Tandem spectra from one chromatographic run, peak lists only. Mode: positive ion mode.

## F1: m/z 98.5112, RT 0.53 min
{77.9989, 13}
{79.0172, 6}
{86.0070, 12}
{87.0033, 84}
{88.0220, 22}
{95.0105, 6}
{96.0092, 100}

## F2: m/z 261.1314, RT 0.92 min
{100.1096, 8}
{116.9862, 7}
{120.0779, 9}
{136.0758, 16}
{137.0756, 7}
{154.9410, 8}
{158.0594, 5}
{173.9857, 5}
{179.9944, 7}
{193.0009, 11}
{194.9608, 11}
{221.0210, 7}
{227.0330, 8}
{239.9963, 7}
{261.1292, 100}

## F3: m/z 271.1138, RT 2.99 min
{98.0596, 8}
{111.0417, 9}
{123.0768, 7}
{141.0837, 6}
{155.9754, 10}
{158.1867, 8}
{167.0158, 9}
{173.0206, 5}
{173.0399, 6}
{173.0715, 6}
{211.1400, 20}
{211.1795, 7}
{219.0149, 6}
{224.9253, 6}
{226.9363, 6}
{246.1123, 5}
{249.0282, 5}
{265.0346, 7}
{266.0219, 9}
{269.1724, 5}
{271.1121, 100}

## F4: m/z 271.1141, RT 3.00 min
{80.9475, 3}
{87.0369, 5}
{95.0494, 7}
{104.0087, 5}
{108.9556, 4}
{114.9497, 4}
{165.0645, 6}
{173.0449, 6}
{174.0392, 8}
{179.0119, 5}
{193.0882, 16}
{194.0033, 4}
{201.8686, 5}
{212.1428, 4}
{212.9623, 6}
{229.0744, 4}
{241.9321, 9}
{248.1394, 8}
{258.9344, 4}
{271.1149, 100}

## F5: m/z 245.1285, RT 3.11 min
{82.0285, 35}
{95.0788, 30}
{98.0558, 27}
{102.9458, 20}
{113.9657, 33}
{120.0798, 28}
{121.0831, 30}
{124.0849, 35}
{127.0235, 33}
{134.0108, 28}
{142.0372, 34}
{154.0616, 28}
{164.9597, 28}
{199.0231, 35}
{202.1299, 27}
{202.9531, 13}
{204.0866, 32}
{217.8648, 41}
{226.2119, 100}
{228.7932, 13}
{229.2257, 26}

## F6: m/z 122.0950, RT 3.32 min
{79.0539, 13}
{105.0457, 9}
{105.0677, 100}
{108.0237, 3}
{122.0964, 10}

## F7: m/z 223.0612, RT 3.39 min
{97.9671, 34}
{98.0984, 19}
{98.9752, 13}
{121.0617, 18}
{131.0027, 19}
{145.0157, 18}
{148.9004, 22}
{149.0044, 9}
{151.0222, 18}
{160.9644, 26}
{161.9659, 14}
{164.9855, 18}
{177.0055, 18}
{189.0652, 18}
{200.9684, 44}
{200.9926, 14}
{207.0329, 15}
{208.0071, 30}
{208.9870, 30}
{209.0138, 100}
{210.0061, 12}
{211.9329, 20}
{212.9622, 19}
{216.9283, 16}

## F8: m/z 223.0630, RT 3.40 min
{108.0550, 29}
{115.9792, 10}
{135.0079, 15}
{161.9569, 17}
{169.0308, 39}
{178.9660, 47}
{181.9252, 14}
{182.9712, 27}
{188.9698, 16}
{201.0417, 16}
{207.0308, 43}
{209.0107, 61}
{210.0011, 35}
{223.0620, 100}

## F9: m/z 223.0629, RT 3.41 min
{113.9619, 13}
{117.9978, 14}
{120.9121, 12}
{140.9823, 8}
{142.9729, 11}
{143.9879, 8}
{150.1087, 15}
{159.9774, 22}
{162.0049, 12}
{169.0337, 9}
{181.9563, 13}
{183.0036, 16}
{184.9824, 33}
{188.0602, 15}
{190.9913, 19}
{191.0227, 8}
{194.9948, 16}
{207.0234, 8}
{207.0441, 10}
{209.0113, 15}
{210.0094, 11}
{223.0632, 100}

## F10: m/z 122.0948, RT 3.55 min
{77.0320, 4}
{105.0690, 100}
{106.0591, 4}
{120.0142, 4}
{122.0922, 22}

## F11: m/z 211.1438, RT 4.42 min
{98.0560, 38}
{107.9292, 9}
{108.0666, 8}
{122.0817, 9}
{129.0685, 10}
{166.1050, 5}
{168.0768, 10}
{171.0931, 7}
{183.1448, 7}
{211.1408, 100}

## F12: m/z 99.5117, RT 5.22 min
{87.0009, 15}
{87.9774, 12}
{88.0038, 5}
{96.0093, 13}
{97.0099, 100}

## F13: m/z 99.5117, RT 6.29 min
{88.0032, 35}
{93.0017, 10}
{96.0104, 13}
{96.9894, 15}
{97.0103, 100}
{98.0069, 19}

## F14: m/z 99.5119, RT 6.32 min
{78.0077, 9}
{84.9432, 6}
{88.0016, 11}
{97.0073, 100}

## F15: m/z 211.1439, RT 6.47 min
{86.0963, 14}
{114.0946, 6}
{140.1441, 10}
{166.9498, 5}
{183.1283, 5}
{211.1409, 100}

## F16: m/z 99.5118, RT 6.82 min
{88.0086, 22}
{88.9941, 16}
{97.0080, 100}
{98.0078, 31}

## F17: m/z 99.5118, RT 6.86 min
{88.0040, 10}
{97.0076, 100}
{98.0078, 29}

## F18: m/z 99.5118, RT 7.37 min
{76.9323, 4}
{88.0028, 5}
{92.9473, 5}
{97.0087, 100}

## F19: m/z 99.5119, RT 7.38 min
{78.9959, 8}
{88.0034, 13}
{88.9930, 9}
{94.9471, 3}
{97.0092, 100}
{98.0117, 7}

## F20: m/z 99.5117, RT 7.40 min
{88.0044, 50}
{88.0219, 9}
{96.9908, 14}
{97.0099, 100}
{97.1329, 13}

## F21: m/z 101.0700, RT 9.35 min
{100.0464, 6}
{100.0582, 10}
{100.0720, 11}
{101.0711, 100}

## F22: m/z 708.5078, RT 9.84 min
{190.9067, 3}
{251.0445, 10}
{307.1071, 4}
{326.0094, 3}
{327.0764, 25}
{328.0870, 5}
{363.1750, 3}
{383.1396, 16}
{384.1400, 3}
{439.1350, 3}
{439.2003, 34}
{440.2025, 9}
{441.2159, 2}
{495.2646, 58}
{496.2698, 14}
{497.2749, 7}
{551.3270, 20}
{552.3259, 3}
{607.3887, 28}
{608.3987, 9}
{609.4088, 7}
{663.3330, 2}
{663.4536, 100}
{664.4611, 35}
{665.4583, 8}
{666.4607, 3}
{706.4739, 3}
{708.5070, 8}

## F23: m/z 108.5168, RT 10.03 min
{86.0069, 10}
{87.0030, 74}
{88.0034, 32}
{96.0088, 54}
{97.0097, 100}
{97.1131, 12}
{99.9472, 13}
{104.9010, 12}
{105.0034, 8}
{106.0128, 73}
{106.1075, 5}

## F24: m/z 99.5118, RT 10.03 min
{78.9999, 7}
{87.0029, 3}
{88.0034, 33}
{89.0005, 6}
{97.0090, 100}
{98.0071, 14}

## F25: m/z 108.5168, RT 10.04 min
{78.0013, 5}
{86.0070, 13}
{87.0030, 93}
{88.0047, 21}
{89.0070, 4}
{90.9268, 3}
{93.0490, 5}
{95.0107, 2}
{96.0091, 100}
{97.0074, 22}
{98.0126, 13}
{99.0095, 3}
{99.9479, 7}
{103.9526, 3}
{104.0167, 2}
{105.0144, 24}
{106.0150, 14}
{107.0125, 11}

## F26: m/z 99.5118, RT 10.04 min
{74.9383, 2}
{78.9985, 3}
{83.9969, 5}
{87.0043, 13}
{88.0033, 26}
{88.9989, 5}
{96.0089, 18}
{97.0088, 100}
{98.0083, 21}

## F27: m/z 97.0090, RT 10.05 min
{77.9957, 18}
{87.0028, 100}
{94.0053, 20}
{97.0085, 52}

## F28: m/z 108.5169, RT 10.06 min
{78.0004, 5}
{86.0072, 13}
{87.0039, 100}
{95.0130, 4}
{96.0087, 91}
{97.0085, 5}
{98.0113, 3}
{99.9521, 3}
{104.0163, 2}
{105.0135, 11}
{106.0116, 4}

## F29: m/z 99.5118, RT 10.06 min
{78.9974, 5}
{87.0035, 84}
{88.0049, 36}
{88.0237, 7}
{89.0033, 7}
{90.9473, 12}
{96.0089, 53}
{97.0093, 100}
{97.9930, 3}
{98.0087, 23}

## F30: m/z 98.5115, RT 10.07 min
{77.0025, 2}
{78.0002, 2}
{87.0037, 100}
{88.0041, 3}
{88.0230, 4}
{90.9438, 6}
{92.0016, 2}
{95.0153, 10}
{96.0086, 90}
{96.1093, 3}
{97.0103, 13}

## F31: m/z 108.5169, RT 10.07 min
{78.0011, 4}
{86.0053, 7}
{87.0034, 100}
{95.0120, 6}
{96.0085, 99}
{98.0130, 2}
{99.0110, 4}
{99.9496, 2}
{105.0131, 10}
{106.0113, 2}

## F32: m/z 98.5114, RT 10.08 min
{77.9991, 5}
{86.0064, 7}
{87.0037, 100}
{88.0059, 3}
{90.9447, 3}
{95.0121, 4}
{96.0089, 100}
{97.0094, 17}

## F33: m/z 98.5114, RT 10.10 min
{77.9992, 8}
{86.0042, 8}
{87.0036, 92}
{88.0036, 6}
{88.0213, 3}
{90.9453, 8}
{96.0086, 100}
{97.0082, 15}

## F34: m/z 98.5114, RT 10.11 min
{77.9974, 6}
{86.0062, 8}
{87.0039, 96}
{88.0041, 2}
{90.9477, 5}
{95.0117, 3}
{96.0086, 100}
{97.0078, 6}

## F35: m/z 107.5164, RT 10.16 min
{77.0012, 11}
{85.9798, 15}
{86.0060, 100}
{87.0044, 29}
{88.9331, 13}
{89.9644, 6}
{90.9479, 6}
{94.9858, 9}
{95.0117, 47}
{96.0064, 59}
{96.1006, 4}
{96.9634, 10}
{97.9524, 5}
{98.0123, 7}
{104.0350, 7}
{105.0138, 16}

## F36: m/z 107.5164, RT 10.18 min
{77.9980, 25}
{86.0066, 76}
{87.0056, 28}
{88.9318, 10}
{89.9399, 10}
{90.9517, 8}
{95.0111, 100}
{96.0088, 93}
{98.9494, 8}
{99.9481, 7}
{104.0157, 21}
{105.0121, 13}

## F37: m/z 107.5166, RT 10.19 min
{81.9972, 10}
{84.0156, 8}
{86.0057, 60}
{87.0031, 100}
{87.9457, 6}
{88.9288, 11}
{89.9306, 11}
{90.9487, 15}
{95.0095, 55}
{95.8644, 10}
{96.0081, 73}
{99.0133, 7}
{99.9336, 5}
{104.0161, 24}

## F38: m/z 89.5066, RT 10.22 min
{77.9986, 5}
{86.0051, 5}
{87.0036, 100}

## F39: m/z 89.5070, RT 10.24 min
{77.9986, 8}
{86.0060, 6}
{87.0038, 100}

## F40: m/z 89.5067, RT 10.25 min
{77.9981, 7}
{86.0047, 5}
{87.0036, 100}

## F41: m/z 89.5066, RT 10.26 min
{77.9981, 6}
{86.0064, 5}
{87.0039, 100}

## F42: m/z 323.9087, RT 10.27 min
{79.0518, 10}
{84.9594, 12}
{85.0271, 12}
{88.1136, 10}
{135.9666, 10}
{167.9914, 10}
{182.9589, 13}
{204.8924, 11}
{204.9523, 10}
{206.8843, 19}
{222.8843, 15}
{224.8982, 56}
{225.8933, 18}
{228.8844, 15}
{230.8642, 18}
{234.8919, 17}
{244.8658, 15}
{245.0624, 10}
{250.9348, 11}
{280.8880, 100}
{282.8506, 12}
{283.0472, 18}
{287.8566, 14}
{290.8984, 15}
{303.0519, 20}
{303.0782, 13}
{303.8984, 10}
{321.0808, 27}

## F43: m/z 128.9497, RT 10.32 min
{88.9540, 6}
{88.9683, 20}
{89.9389, 4}
{90.9466, 10}
{96.0061, 10}
{99.9349, 7}
{99.9466, 8}
{106.9387, 7}
{108.0218, 9}
{110.0570, 6}
{111.9662, 7}
{116.9706, 7}
{117.9610, 20}
{118.9366, 7}
{118.9660, 7}
{119.0140, 9}
{119.9649, 10}
{121.9524, 4}
{125.9596, 8}
{126.9266, 6}
{128.9481, 100}

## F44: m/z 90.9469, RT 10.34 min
{79.0006, 19}
{87.0034, 100}
{87.0892, 12}
{88.0023, 6}
{88.0215, 27}
{90.9442, 19}

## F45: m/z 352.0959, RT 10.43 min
{97.0502, 8}
{100.9419, 12}
{131.9743, 8}
{167.9971, 10}
{172.0102, 13}
{184.0142, 8}
{215.9511, 9}
{235.0346, 9}
{252.8896, 10}
{256.9811, 9}
{257.8799, 10}
{281.0632, 22}
{283.0356, 9}
{284.8459, 14}
{285.0845, 13}
{299.0806, 14}
{302.8634, 8}
{311.0685, 14}
{314.8527, 9}
{325.1163, 12}
{325.2019, 9}
{327.8425, 11}
{328.0780, 13}
{329.0819, 100}
{330.0909, 17}
{332.3287, 9}
{332.9102, 10}
{344.3067, 9}

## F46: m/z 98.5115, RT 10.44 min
{76.9939, 6}
{87.0042, 82}
{88.9515, 8}
{90.9478, 5}
{95.0122, 5}
{95.9827, 4}
{96.0084, 100}
{97.0053, 7}

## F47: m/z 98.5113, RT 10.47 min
{77.9997, 31}
{80.9727, 10}
{87.0040, 100}
{89.9716, 11}
{90.9485, 14}
{95.8946, 7}
{96.0082, 95}
{97.0048, 6}

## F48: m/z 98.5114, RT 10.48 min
{77.9952, 6}
{86.0065, 6}
{87.0043, 69}
{96.0080, 100}
{97.0107, 11}

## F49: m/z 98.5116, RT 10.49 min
{77.9976, 7}
{86.0048, 11}
{87.0049, 84}
{87.0938, 7}
{90.9388, 6}
{96.0086, 100}
{97.0069, 6}

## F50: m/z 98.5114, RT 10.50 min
{77.9983, 6}
{86.0018, 6}
{87.0037, 100}
{87.1090, 4}
{88.0034, 3}
{90.9476, 12}
{91.9471, 2}
{95.0083, 10}
{96.0083, 89}
{97.0098, 9}

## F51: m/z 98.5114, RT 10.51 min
{77.0040, 6}
{87.0037, 99}
{95.9737, 4}
{96.0081, 100}
{96.0478, 7}
{97.0084, 7}

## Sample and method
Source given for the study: Escherichia coli
MS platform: maXis 4G
Study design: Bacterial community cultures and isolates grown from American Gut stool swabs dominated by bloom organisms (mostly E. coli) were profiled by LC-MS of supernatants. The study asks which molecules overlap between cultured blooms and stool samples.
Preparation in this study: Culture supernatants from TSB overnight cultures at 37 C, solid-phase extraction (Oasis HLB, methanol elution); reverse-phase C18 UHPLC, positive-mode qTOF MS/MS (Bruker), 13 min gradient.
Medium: tryptic soy broth
Material: culture supernatant
Extract: solid-phase extraction, methanol eluate
Data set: AMG Bloom Attack
Keywords: bacteria, cultures, bloom
